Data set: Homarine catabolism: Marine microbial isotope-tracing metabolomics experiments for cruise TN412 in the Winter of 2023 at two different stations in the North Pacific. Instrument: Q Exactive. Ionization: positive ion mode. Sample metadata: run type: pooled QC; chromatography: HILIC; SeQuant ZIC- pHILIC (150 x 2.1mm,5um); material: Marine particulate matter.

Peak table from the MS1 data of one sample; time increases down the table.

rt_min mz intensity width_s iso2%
3.43 112.050 3.8e4 7 -
3.43 215.164 3.7e4 25 -
3.48 91.042 4.1e4 54 -
3.49 267.144 2.2e5 18 -
3.49 289.126 6.3e4 18 -
3.49 105.045 4.3e4 33 -
3.49 313.143 3.6e4 50 -
3.49 114.128 3.5e4 21 -
3.51 284.170 3.4e5 17 -
3.51 249.133 1.1e5 15 -
3.51 99.045 6.6e4 19 -
3.54 112.421 4.6e4 8 -
3.54 100.040 3.9e4 9 -
3.55 126.066 3.2e5 5 -
3.55 127.087 3.1e5 5 -
3.55 163.098 3.0e5 5 -
3.55 99.092 2.7e5 6 -
3.55 165.114 2.6e5 4 -
3.55 117.066 2.6e5 4 -
3.55 152.082 2.5e5 5 -
3.55 114.067 2.5e5 4 -
3.55 111.092 2.4e5 4 -
3.55 166.098 2.2e5 4 -
3.55 149.082 2.1e5 6 -
3.55 138.066 1.8e5 6 -
3.55 109.076 1.4e5 4 -
3.55 117.103 1.3e5 5 -
3.55 69.045 1.3e5 4 -
3.55 96.056 1.2e5 3 -
3.55 141.102 1.0e5 5 -
3.55 111.067 9.2e4 3 -
3.55 88.051 8.8e4 4 -
3.55 112.051 8.6e4 4 -
3.55 234.135 7.7e4 5 -
3.55 233.114 7.6e4 4 -
3.55 91.051 7.3e4 4 -
3.55 141.114 7.1e4 6 -
3.55 135.067 6.7e4 6 -
3.55 72.045 6.6e4 8 -
3.55 125.090 6.3e4 7 -
3.55 105.066 6.1e4 7 -
3.55 245.150 4.9e4 6 -
3.57 113.110 1.9e5 12 -
3.57 106.066 4.4e4 6 -
3.58 106.087 1.9e5 20 -
3.58 110.097 8.2e4 108 -
3.58 91.030 7.8e4 50 -
3.58 174.113 3.0e4 9 -
3.60 150.113 2.9e5 16 -
3.60 112.062 6.1e4 15 -
3.60 392.288 3.4e4 6 -
3.60 135.085 3.3e4 7 -
3.61 203.139 5.0e4 26 -
3.61 384.358 3.3e4 50 -
3.63 140.082 2.4e5 4 -
3.63 102.067 1.9e5 5 -
3.63 128.082 1.7e5 5 -
3.63 139.098 1.4e5 4 -
3.63 114.067 9.0e4 5 -
3.64 134.081 3.4e5 17 -
3.64 116.071 1.5e5 39 -
3.64 98.985 3.4e4 25 -
3.66 353.936 1.1e5 84 -
3.66 292.877 3.2e4 9 -
3.67 156.063 5.8e4 17 -
3.67 139.018 4.6e4 58 -
3.71 125.082 3.6e5 4 -
3.71 111.092 3.2e5 4 -
3.71 149.082 3.1e5 7 -
3.71 109.076 2.8e5 4 -
3.71 154.098 2.7e5 5 -
3.71 165.114 2.6e5 4 -
3.71 126.066 2.2e5 4 -
3.71 175.098 2.0e5 6 -
3.71 178.109 1.9e5 7 -
3.71 152.082 1.9e5 5 -
3.71 123.067 1.9e5 6 -
3.71 138.066 1.9e5 4 -
3.71 108.056 1.8e5 6 -
3.71 111.056 1.8e5 9 -
3.71 166.098 1.7e5 4 -
3.71 148.087 1.7e5 7 -
3.71 232.120 1.5e5 4 -
3.71 128.082 1.5e5 6 -
3.71 114.067 1.1e5 6 -
3.71 153.077 1.1e5 6 -
3.71 234.135 1.0e5 6 -
3.71 107.061 8.8e4 5 -
3.71 120.056 7.4e4 5 -
3.71 230.140 7.3e4 5 -
3.71 174.077 6.7e4 5 -
3.71 195.088 6.5e4 7 -
3.71 233.150 6.2e4 18 -
3.71 157.097 5.4e4 28 -
3.71 257.150 4.1e4 10 -
3.71 239.149 3.4e4 14 -
3.71 268.139 3.3e4 12 -
3.72 128.071 3.8e4 30 -
3.72 126.092 3.4e4 47 -
3.74 122.097 3.8e4 54 -
3.74 101.035 3.5e4 30 -
3.74 654.830 3.4e4 17 -
3.75 508.847 4.1e4 28 -
3.78 160.097 6.2e4 25 -
3.78 335.978 5.6e4 119 -
3.78 105.045 5.0e4 17 -
3.78 102.128 4.3e4 5 -
3.81 212.074 7.7e4 27 -
3.81 112.200 3.4e4 29 -
3.84 112.421 5.0e4 16 -
3.86 178.072 3.5e4 22 -
3.87 137.082 7.5e4 4 -
3.87 158.081 3.5e4 23 -
3.89 315.301 3.5e4 11 -
3.89 474.201 3.4e4 8 -
3.90 310.311 3.7e4 72 -
3.90 313.143 3.4e4 8 -
3.92 136.062 2.4e5 26 -
3.92 93.045 6.8e4 8 -
3.92 112.051 5.0e4 13 -
3.92 226.180 3.8e4 83 -
3.92 292.876 3.7e4 67 -
3.92 365.207 3.6e4 33 -
3.92 246.037 3.1e4 27 -
3.93 155.034 4.0e4 18 -
3.93 109.102 3.6e4 39 -
3.93 297.913 3.3e4 71 -
3.95 124.087 3.1e5 11 -
3.95 115.123 3.2e4 10 -
3.96 222.099 4.2e4 25 -
3.96 168.066 3.2e4 5 -
3.98 139.050 3.0e5 9 -
3.98 188.128 4.4e4 28 -
4.00 163.075 3.4e4 38 -
4.01 142.123 3.7e4 39 -
4.03 112.421 5.2e4 6 -
4.03 112.051 4.2e4 10 -
4.03 424.264 3.0e4 17 -
4.04 112.025 3.7e4 91 -
4.04 105.045 3.6e4 11 -
4.06 139.050 3.2e5 19 -
4.06 189.123 6.7e4 26 -
4.06 216.171 5.4e4 8 -
4.07 93.045 6.9e4 28 -
4.07 172.097 5.0e4 34 -
4.07 120.972 3.6e4 9 -
4.10 85.077 2.9e5 4 -
4.10 122.043 4.1e4 39 -
4.10 304.248 3.3e4 14 -
4.12 474.201 4.5e4 38 -
4.13 124.087 3.1e5 6 -
4.13 161.129 1.8e5 20 -
4.13 159.063 1.5e5 17 -
4.13 141.051 3.2e4 36 -
4.16 93.070 1.7e5 231 -
4.16 202.217 4.2e4 15 -
4.16 105.044 3.1e4 6 -
4.19 112.175 5.5e4 9 -
4.19 217.089 3.6e4 9 -
4.22 112.421 5.6e4 10 -
4.26 102.067 1.1e5 4 -
4.26 338.056 6.2e4 20 -
4.26 139.098 5.5e4 5 -
4.26 142.098 4.4e4 12 -
4.26 212.074 4.3e4 7 -
4.26 115.087 3.8e4 6 -
4.26 315.301 3.6e4 25 -
4.26 154.098 3.5e4 10 -
4.26 138.103 3.3e4 4 -
4.26 179.093 3.2e4 7 -
4.29 170.118 5.2e4 27 -
4.29 420.145 3.2e4 16 -
4.32 95.025 9.7e4 93 -
4.32 118.123 5.3e4 18 -
4.32 120.066 4.3e4 16 -
4.32 199.181 3.3e4 26 -
4.33 144.138 6.2e4 17 -
4.33 343.296 4.2e4 94 -
4.36 112.051 7.4e4 14 -
4.36 310.311 3.8e4 13 -
4.38 570.847 3.3e4 31 -
4.39 384.358 3.5e4 6 -
4.41 112.421 4.8e4 12 -
4.44 212.074 5.7e4 16 -
4.44 268.139 3.2e4 44 -
4.44 335.158 3.1e4 37 -
4.45 80.050 1.1e5 198 -
4.47 114.066 3.3e5 4 -
4.47 103.087 3.2e5 4 -
4.47 111.056 3.1e5 4 -
4.47 209.103 2.9e5 4 -
4.47 153.077 2.8e5 7 -
4.47 99.092 2.7e5 6 -
4.47 202.180 2.5e5 4 -
4.47 100.051 2.4e5 4 -
4.47 96.056 2.3e5 6 -
4.47 204.124 2.2e5 6 -
4.47 233.114 2.2e5 6 -
4.47 236.114 2.1e5 4 -
4.47 135.067 2.1e5 5 -
